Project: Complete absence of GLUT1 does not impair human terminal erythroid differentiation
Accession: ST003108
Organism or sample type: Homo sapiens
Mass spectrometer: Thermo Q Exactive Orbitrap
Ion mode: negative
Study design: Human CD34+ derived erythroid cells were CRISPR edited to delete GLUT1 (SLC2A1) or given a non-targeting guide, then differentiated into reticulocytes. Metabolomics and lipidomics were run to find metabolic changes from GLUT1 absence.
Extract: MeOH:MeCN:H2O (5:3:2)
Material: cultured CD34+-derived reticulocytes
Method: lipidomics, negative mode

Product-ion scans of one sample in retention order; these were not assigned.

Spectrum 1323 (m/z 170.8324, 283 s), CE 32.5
No., Ion m/z, rel_int
1, 61.9869, 10
2, 73.0284, 2
3, 99.9566, 2
4, 111.0800, 2
5, 128.8991, 6
6, 129.9887, 2
7, 153.0912, 3
8, 154.0814, 2
9, 169.1017, 2
10, 170.8322, 100

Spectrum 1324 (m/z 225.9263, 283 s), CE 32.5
No., Ion m/z, rel_int
1, 60.4343, 3
2, 61.9869, 100
3, 68.2720, 3
4, 93.0851, 3
5, 96.3002, 3
6, 146.4862, 3
7, 225.9260, 28

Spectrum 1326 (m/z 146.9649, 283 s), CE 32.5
No., Ion m/z, rel_int
1, 61.9869, 100

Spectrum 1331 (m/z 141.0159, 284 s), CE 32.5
No., Ion m/z, rel_int
1, 59.0124, 100

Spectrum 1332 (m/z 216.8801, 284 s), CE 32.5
No., Ion m/z, rel_int
1, 59.0124, 100
2, 61.9869, 18
3, 100.9321, 2
4, 115.9194, 5
5, 132.9805, 2
6, 158.9746, 1
7, 170.8863, 9
8, 174.9915, 36
9, 216.8806, 1

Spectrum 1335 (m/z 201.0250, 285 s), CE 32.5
No., Ion m/z, rel_int
1, 59.0124, 100
2, 99.9244, 7
3, 118.9403, 2
4, 157.0346, 7
5, 159.0140, 3
6, 196.1452, 1
7, 201.0245, 12

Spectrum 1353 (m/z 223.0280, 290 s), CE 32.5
No., Ion m/z, rel_int
1, 59.0124, 31
2, 62.0925, 4
3, 141.0158, 6
4, 186.0285, 5
5, 223.0281, 100

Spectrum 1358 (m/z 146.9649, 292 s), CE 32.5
No., Ion m/z, rel_int
1, 61.9869, 100

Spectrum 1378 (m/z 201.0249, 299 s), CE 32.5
No., Ion m/z, rel_int
1, 56.0271, 2
2, 59.0124, 100
3, 99.9243, 19
4, 125.0960, 4
5, 157.0346, 7
6, 158.8919, 14
7, 201.0245, 15

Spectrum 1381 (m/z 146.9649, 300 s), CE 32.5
No., Ion m/z, rel_int
1, 61.9869, 100
